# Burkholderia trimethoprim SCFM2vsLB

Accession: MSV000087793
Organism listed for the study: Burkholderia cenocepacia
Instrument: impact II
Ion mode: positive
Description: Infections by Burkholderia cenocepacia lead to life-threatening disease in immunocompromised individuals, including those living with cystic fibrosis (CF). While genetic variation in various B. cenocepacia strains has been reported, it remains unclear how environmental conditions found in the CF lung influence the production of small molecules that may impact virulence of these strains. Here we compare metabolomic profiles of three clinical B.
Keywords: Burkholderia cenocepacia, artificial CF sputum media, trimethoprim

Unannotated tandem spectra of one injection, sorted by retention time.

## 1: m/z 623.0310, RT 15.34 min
623.0298:100.0  540.0050:83.7  393.9705:51.3  558.0164:40.3  477.9901:40.1  475.9937:34.5  455.9888:30.4  351.9602:25.7.

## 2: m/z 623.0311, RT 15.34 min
623.0337:100.0  540.0046:82.9  477.9872:57.3  393.9709:54.1  475.9914:48.5  558.0151:37.6.

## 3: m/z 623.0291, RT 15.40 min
623.0325:100.0  540.0077:67.4  393.9708:47.5  477.9903:46.2  558.0167:38.8  475.9948:34.6  413.9753:31.8  351.9569:26.9  331.9535:26.1  289.9445:25.8.

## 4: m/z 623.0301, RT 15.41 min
623.0319:100.0  540.0059:78.8  477.9925:41.5  393.9702:40.4  475.9926:31.3.

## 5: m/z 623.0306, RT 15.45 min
623.0330:100.0  540.0068:89.0  393.9717:47.4  558.0164:46.5  475.9938:44.2  331.9520:38.2.

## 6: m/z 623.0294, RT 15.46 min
623.0315:100.0  540.0058:76.6  477.9879:44.8  393.9696:40.8  475.9936:39.3  455.9865:35.8.

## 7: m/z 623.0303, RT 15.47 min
623.0322:100.0  540.0054:87.0  393.9694:49.4  477.9904:46.0  475.9938:37.7  331.9517:34.7  558.0172:31.0  351.9604:29.3  413.9751:28.9  125.9910:24.2  455.9870:23.6.

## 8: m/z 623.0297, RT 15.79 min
623.0308:100.0  540.0063:71.3  477.9894:43.6  393.9708:29.3  455.9889:29.0  413.9775:26.7  475.9921:22.3  331.9548:20.0.

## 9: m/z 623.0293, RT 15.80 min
623.0331:100.0  540.0057:90.3  477.9883:47.1  475.9920:41.7  393.9702:41.4  413.9743:31.1  455.9827:29.8  558.0139:26.0  289.9405:25.2.

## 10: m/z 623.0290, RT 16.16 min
623.0281:100.0  540.0039:61.0  393.9664:28.5  477.9898:27.9  413.9764:24.8  475.9931:23.7  331.9537:19.9.

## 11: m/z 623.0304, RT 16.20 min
623.0313:100.0  540.0055:65.2  558.0159:29.4  393.9686:27.9  477.9855:26.7  413.9744:20.6.

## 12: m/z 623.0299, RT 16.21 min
623.0302:100.0  540.0060:80.3  393.9708:44.0  477.9882:41.3  413.9730:24.5.

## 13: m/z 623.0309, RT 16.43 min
623.0295:100.0  540.0057:67.7  393.9712:41.6  477.9852:33.3  475.9940:32.2.

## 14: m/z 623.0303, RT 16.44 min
623.0327:100.0  540.0068:77.1  393.9693:43.2  477.9915:38.9  413.9761:35.3.

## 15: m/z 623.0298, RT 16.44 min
623.0307:100.0  540.0059:99.2  477.9890:52.9  393.9703:51.5  331.9533:44.7  455.9862:37.6.

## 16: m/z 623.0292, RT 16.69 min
623.0309:100.0  540.0049:63.6  415.9723:37.0  393.9707:36.5  331.9539:31.2  477.9899:29.2.

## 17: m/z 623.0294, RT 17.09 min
623.0324:100.0  540.0070:85.0  393.9710:49.0  477.9908:45.7  475.9946:30.6  455.9877:28.0  558.0170:27.6  331.9542:25.6  415.9725:24.1  413.9780:23.7  351.9597:20.5  289.9418:18.5  290.9272:12.7  269.9362:12.5.

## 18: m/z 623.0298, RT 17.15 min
623.0314:100.0  540.0065:90.8  477.9893:55.7  393.9712:47.8  475.9930:41.4  558.0170:37.8  413.9769:36.7  455.9875:31.7  331.9541:31.6  415.9714:27.2  351.9603:23.8  269.9368:21.6  289.9420:21.5  125.9910:15.2.

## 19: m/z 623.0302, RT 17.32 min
623.0302:100.0  540.0061:71.5  477.9886:34.3  393.9707:33.5  558.0162:28.1  331.9545:23.2  475.9937:23.0  413.9768:20.1  455.9879:17.9  289.9423:15.9  351.9615:14.5  290.9275:14.2  415.9697:13.7  333.9483:12.8.

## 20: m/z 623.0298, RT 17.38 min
623.0309:100.0  540.0061:75.3  393.9698:51.6  477.9883:43.0  558.0172:38.1  455.9866:34.6  413.9785:31.7  475.9963:28.7  331.9528:26.0  415.9708:24.0  351.9591:19.6  289.9445:19.5  329.9578:16.0.

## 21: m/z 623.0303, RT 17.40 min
623.0326:100.0  540.0050:76.6  393.9702:37.1  477.9905:32.9  413.9769:30.8  558.0167:28.9  455.9881:23.0  475.9945:22.8  331.9530:22.3  415.9705:20.3  289.9435:18.4  351.9601:16.2  125.9903:12.0.

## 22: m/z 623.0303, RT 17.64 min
623.0325:100.0  540.0074:82.8  477.9907:40.5  475.9932:39.2  558.0157:38.2  331.9547:32.5.

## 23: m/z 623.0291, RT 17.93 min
623.0295:100.0  540.0029:66.6  393.9716:37.5  223.0501:36.4  621.3085:35.2  331.9526:31.8  279.1161:29.2.

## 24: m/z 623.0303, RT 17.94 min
621.3087:100.0  623.0326:100.0  223.0510:88.7  540.0057:86.6  393.9735:44.2  477.9877:42.6  455.9857:35.3  279.1141:35.2  558.0149:33.3.

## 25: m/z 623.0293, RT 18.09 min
540.0039:100.0  623.0321:99.2  393.9693:49.8  477.9889:32.7.

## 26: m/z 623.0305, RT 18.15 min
623.0295:100.0  540.0052:74.4  477.9867:37.3.

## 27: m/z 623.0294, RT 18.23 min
623.0312:100.0  540.0051:80.1  477.9904:33.0  393.9705:30.6  475.9923:26.1  558.0172:22.7  455.9860:20.9  331.9530:20.0  351.9603:18.9  413.9741:16.2.

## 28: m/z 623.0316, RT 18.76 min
623.0325:100.0  540.0056:91.6  393.9695:43.7  477.9909:43.5  475.9920:38.9.

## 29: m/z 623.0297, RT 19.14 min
623.0322:100.0  540.0081:72.3  477.9907:37.9  393.9716:33.0  558.0150:31.1  455.9867:30.4  475.9945:27.5  331.9541:22.0  413.9746:18.9  351.9595:18.6  289.9436:18.0  415.9751:14.3  311.9482:13.7  125.9906:13.4.

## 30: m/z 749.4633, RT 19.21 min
119.0851:100.0  731.4368:20.2  732.4394:12.5  120.0881:10.2  607.5305:8.7  133.0648:5.4  463.2897:4.6  97.1011:3.7  111.0434:3.5  95.0845:3.4.

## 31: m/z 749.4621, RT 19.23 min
119.0852:100.0  731.4351:20.1  732.4357:13.0  607.5297:10.4  120.0888:7.2  133.0650:6.4  111.0439:5.9  733.4374:5.3  129.0553:5.0  91.0549:4.1.

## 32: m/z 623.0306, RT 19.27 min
623.0311:100.0  540.0049:77.0  477.9891:42.7  393.9705:39.1  558.0172:29.8  475.9913:26.5  455.9868:25.7  331.9532:23.2  413.9781:22.3  415.9727:20.5  289.9433:18.6  351.9613:18.0  287.9517:9.7  125.9922:9.0.

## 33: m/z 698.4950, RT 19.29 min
119.0850:100.0  698.4980:26.8  653.4396:10.3  120.0885:9.3  129.0541:6.0  135.0800:5.1  654.4429:4.4  111.0435:4.2  91.0538:3.0  133.0640:2.3  107.0848:1.7  239.2375:1.4  83.0487:1.4  519.3694:1.3.

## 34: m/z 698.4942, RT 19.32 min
119.0852:100.0  698.4988:29.6  653.4399:13.8  120.0884:9.6  129.0541:6.9  654.4418:4.9  135.0799:4.8  111.0438:4.7  91.0542:2.9  133.0650:2.8  519.3712:1.3  83.0487:1.2  95.0854:1.2  385.2953:1.1.

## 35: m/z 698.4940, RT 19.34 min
119.0851:100.0  698.4992:28.8  653.4413:10.8  120.0883:9.0  129.0543:6.5  111.0440:4.8  654.4428:4.6  135.0805:4.5  91.0535:2.8  133.0643:2.5  519.3676:1.4  107.0856:1.3  83.0490:1.3  95.0855:1.0.

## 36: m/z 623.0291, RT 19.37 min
623.0319:100.0  540.0065:95.5  393.9707:48.3  477.9895:37.5  475.9933:35.6  455.9894:26.2  558.0183:26.1  413.9759:23.8  331.9537:21.2  351.9601:20.5  415.9755:19.9  289.9410:15.4  269.9370:13.3  125.9926:13.0.

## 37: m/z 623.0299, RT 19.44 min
623.0317:100.0  540.0068:68.2  393.9710:41.3  331.9540:30.0  558.0190:29.2  477.9890:28.0  475.9930:26.2  455.9892:25.7  415.9728:19.5  351.9591:17.8  413.9776:15.9  125.9899:15.0  289.9422:13.1.

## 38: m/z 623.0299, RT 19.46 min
623.0309:100.0  540.0065:72.0  477.9909:33.4  393.9717:29.6  475.9939:27.2  455.9900:23.7  558.0153:21.0  415.9715:19.0  413.9769:17.1  289.9431:17.0  331.9523:15.8  351.9603:14.2.

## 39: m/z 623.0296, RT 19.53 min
623.0330:100.0  540.0057:60.6  477.9870:41.8  393.9706:30.4  475.9903:29.1  558.0155:26.9  455.9878:21.8  413.9799:20.0  289.9417:17.6.

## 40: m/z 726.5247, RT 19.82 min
119.0853:100.0  726.5291:57.1  135.0809:17.3  547.3956:12.7  267.2677:11.3  129.0546:9.7  681.4722:9.4  120.0887:9.3  413.3254:9.3  111.0441:7.8  95.0854:6.8  109.1000:6.6  91.0540:5.2  107.0851:5.2.

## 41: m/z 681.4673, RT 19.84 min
119.0852:100.0  681.4732:11.1  120.0888:10.7  135.0795:4.4  133.0639:3.3  547.3994:3.3  413.3269:3.1.

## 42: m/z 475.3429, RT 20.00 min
193.0169:100.0  475.3441:91.4  249.0788:37.3  150.9694:26.1  209.0119:22.8  267.0887:22.7  211.0280:17.2  136.9539:17.0  166.9652:16.6  194.0170:14.9  152.9487:13.8  283.0861:12.8  227.0228:10.8  265.0749:10.8.

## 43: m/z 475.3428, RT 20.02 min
193.0165:100.0  475.3452:80.4  249.0788:31.3  150.9694:22.8  267.0909:21.6  209.0113:21.4  194.0167:17.8  211.0272:17.7  136.9538:17.2  166.9642:15.3  152.9489:14.3  265.0743:14.0  283.0847:12.8  227.0223:9.8.

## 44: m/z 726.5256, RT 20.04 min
119.0852:100.0  726.5305:24.6  681.4731:8.9  120.0885:8.7  129.0549:6.9  135.0801:4.8  111.0440:4.4  91.0541:3.6  682.4787:3.3  133.0647:2.2  107.0855:1.8  95.0858:1.3  117.0707:1.0.

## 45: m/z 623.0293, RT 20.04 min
623.0324:100.0  540.0061:89.2  393.9707:43.3  477.9901:40.7  475.9940:31.9  413.9769:30.9  455.9889:30.8  558.0173:28.8  415.9729:20.5  331.9540:20.1  351.9596:18.2  289.9421:17.7  125.9913:14.9  269.9391:14.5.

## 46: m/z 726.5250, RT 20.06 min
119.0852:100.0  726.5294:31.6  681.4736:9.3  120.0887:9.1  129.0541:6.4  135.0802:5.7  111.0439:4.7  682.4767:3.9  91.0538:2.9  133.0645:2.0  107.0848:1.6  547.3964:1.3  83.0484:1.2  104.0618:1.0.

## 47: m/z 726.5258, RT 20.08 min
119.0850:100.0  726.5302:27.3  120.0885:9.3  681.4724:9.1  129.0543:6.2  135.0801:5.3  111.0435:4.8  682.4750:3.7  133.0644:3.0  91.0544:2.5  83.0486:2.0  107.0857:1.2  547.3992:1.1  95.0861:1.1.

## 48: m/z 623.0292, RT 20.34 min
623.0342:100.0  540.0071:70.4  393.9695:38.4  558.0171:36.3  475.9915:32.5  477.9868:30.9.

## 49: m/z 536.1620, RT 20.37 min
281.0506:100.0  299.0615:76.9  147.0650:55.4  149.0442:49.1  73.0464:38.3  503.1055:27.0  282.0513:22.9  519.1378:18.7  300.0632:15.9  536.1649:15.3  326.9655:14.3  221.0840:13.7  344.9762:11.9  504.1077:11.5.

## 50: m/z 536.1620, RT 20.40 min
281.0512:100.0  299.0616:80.8  147.0651:60.4  149.0444:51.2  73.0464:44.2  503.1082:31.1  282.0516:24.5  300.0623:21.0  519.1372:17.8  536.1649:17.5  221.0843:14.4  504.1079:14.3  326.9665:12.6  344.9764:11.4.

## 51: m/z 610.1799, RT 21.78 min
73.0463:100.0  355.0699:83.3  610.1828:70.1  221.0841:47.5  285.0103:43.4  266.9987:43.0  149.0447:39.1  147.0656:36.4  299.0619:34.0  281.0507:33.1  239.0943:31.0  356.0706:22.3  357.0679:14.1  267.9991:12.7.

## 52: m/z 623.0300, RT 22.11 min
623.0325:100.0  540.0057:59.6  393.9711:41.0  477.9890:37.1  331.9539:28.1  415.9722:26.0  413.9772:25.5.

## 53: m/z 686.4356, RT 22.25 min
685.4343:100.0  686.4377:44.4.

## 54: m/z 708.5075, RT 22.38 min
708.5093:100.0  495.2646:91.7  663.4506:67.1  551.3267:43.8  664.4536:30.0  496.2673:28.8  439.2027:25.9  552.3287:17.6  607.3897:12.0  608.3940:5.9  383.1411:5.7  497.2712:4.6.

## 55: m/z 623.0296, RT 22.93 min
623.0295:100.0  540.0059:67.5  477.9879:38.6  393.9712:27.8  413.9757:25.4  475.9929:25.1  455.9857:22.9  558.0171:19.5  331.9523:18.7  415.9711:16.4  351.9595:13.9  289.9433:13.3  125.9904:13.3.

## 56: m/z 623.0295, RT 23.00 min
623.0305:100.0  540.0055:82.0  393.9713:44.7  477.9893:38.4  475.9948:33.9  455.9872:33.6  558.0162:29.1  331.9538:25.4  415.9715:24.8  413.9759:24.2  289.9429:20.7  351.9609:18.4  269.9376:14.6  125.9918:14.4.

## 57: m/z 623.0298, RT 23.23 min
623.0313:100.0  540.0057:80.4  477.9899:52.5  393.9704:44.9  413.9774:35.4  455.9866:32.6  475.9937:32.4  558.0167:30.2  331.9529:30.0  289.9422:28.6  415.9720:24.5  351.9592:18.0  269.9385:16.7  290.9284:13.0.

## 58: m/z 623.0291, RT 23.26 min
623.0330:100.0  540.0049:64.5  477.9894:30.8  393.9700:28.4  455.9853:26.5  475.9956:26.3  331.9537:25.0  558.0189:22.5  413.9760:20.4  289.9426:15.9  351.9591:15.1  415.9715:14.5  291.9392:14.5  290.9286:13.1.

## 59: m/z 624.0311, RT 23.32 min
622.0275:100.0  540.0049:10.0  393.9704:6.4  477.9880:5.9  475.9929:4.5  331.9532:3.8  455.9869:3.5  624.0374:3.2  558.0164:3.2  413.9756:3.0  351.9588:2.5  415.9729:2.4  289.9415:2.4  125.9911:1.9.

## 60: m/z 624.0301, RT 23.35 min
622.0276:100.0  540.0068:10.7  477.9895:7.7  393.9697:7.6  475.9933:5.6  455.9861:4.9  413.9749:4.4  331.9543:4.4  415.9718:3.9  558.0175:3.6  289.9422:3.4  351.9599:3.3  125.9900:2.8  269.9365:2.4.

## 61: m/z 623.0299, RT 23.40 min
623.0305:100.0  540.0058:78.0  393.9701:49.0  477.9897:48.9  455.9883:37.2  475.9936:35.6  413.9756:30.5  558.0184:28.9  289.9435:27.0  331.9542:26.8  351.9593:22.3  415.9707:21.6  125.9914:15.3  290.9272:13.5.

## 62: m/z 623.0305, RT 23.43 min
623.0302:100.0  540.0057:78.7  477.9890:58.1  393.9705:52.5  455.9859:37.4  331.9524:35.0  475.9943:32.0  413.9763:28.7  558.0146:28.6  415.9737:27.6  289.9435:21.6  351.9598:18.2  269.9370:15.5  125.9908:14.6.

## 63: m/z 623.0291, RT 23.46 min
623.0312:100.0  540.0060:87.1  393.9706:55.4  477.9901:46.1  331.9532:30.4  475.9936:29.3  413.9757:26.5  558.0168:26.1  455.9881:25.7  415.9708:22.0  351.9600:21.9  269.9367:18.4  289.9432:16.3  125.9913:14.9.

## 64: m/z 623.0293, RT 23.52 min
623.0305:100.0  540.0053:76.5  477.9892:54.3  393.9695:40.5  415.9733:32.5  475.9931:32.4  455.9863:29.5  331.9538:28.1  413.9775:27.5  558.0168:26.3  289.9436:22.2  269.9354:19.3  351.9594:17.1  353.9532:14.4.

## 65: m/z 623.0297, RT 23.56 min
623.0299:100.0  540.0056:91.4  393.9701:42.7  477.9894:35.9  475.9951:35.7  455.9874:32.2  413.9766:27.1  331.9526:24.9  558.0183:23.9  289.9432:22.9  415.9720:21.4  351.9601:20.4  125.9917:16.0  269.9370:15.1.

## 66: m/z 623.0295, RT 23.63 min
623.0300:100.0  540.0065:82.6  393.9702:50.3  477.9883:45.0  413.9765:34.6  331.9529:34.6  455.9875:31.0  558.0166:30.9  475.9933:29.6  351.9590:23.2  415.9706:22.7  289.9442:21.0  269.9373:17.2  291.9390:15.4.

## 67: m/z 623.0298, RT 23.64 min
623.0316:100.0  540.0057:81.6  477.9885:56.0  393.9703:47.4  455.9885:37.5  331.9530:36.6  558.0175:34.0  475.9951:31.5  413.9753:31.2  415.9717:30.9  351.9610:26.1  289.9427:24.7  125.9912:17.8  353.9570:16.1.

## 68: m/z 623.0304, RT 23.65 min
623.0323:100.0  540.0061:78.9  477.9893:50.5  393.9703:45.7  289.9439:38.6  475.9956:33.7  558.0160:32.9  455.9876:30.7  331.9547:25.6  413.9756:22.4  415.9711:21.6  351.9592:19.1  125.9913:18.7  269.9370:13.9.

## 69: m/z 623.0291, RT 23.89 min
623.0318:100.0  540.0061:79.9  393.9705:54.7  477.9902:46.8  475.9931:41.1  413.9759:34.4  558.0140:33.3  331.9529:28.4  455.9895:26.3  415.9716:25.0  351.9582:19.9  289.9419:18.0  290.9258:15.4  269.9362:15.3.

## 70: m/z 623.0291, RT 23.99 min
540.0062:100.0  623.0314:94.6  477.9907:69.7  393.9696:54.8  475.9923:49.3  331.9530:41.4  558.0168:37.9  455.9881:36.5  413.9782:36.3  415.9720:27.1  351.9597:25.8  289.9424:22.6  125.9914:21.0  269.9359:17.6.

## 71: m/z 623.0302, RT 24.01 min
623.0311:100.0  540.0049:90.4  477.9883:55.3  393.9705:54.6  455.9877:36.5  331.9538:34.9  413.9754:34.9  415.9735:34.0  475.9927:33.7  558.0148:28.0  351.9601:20.1  125.9906:19.2  353.9550:18.3  289.9414:16.8.

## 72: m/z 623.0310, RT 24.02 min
623.0291:100.0  540.0020:71.5  393.9700:37.1  477.9870:32.5.
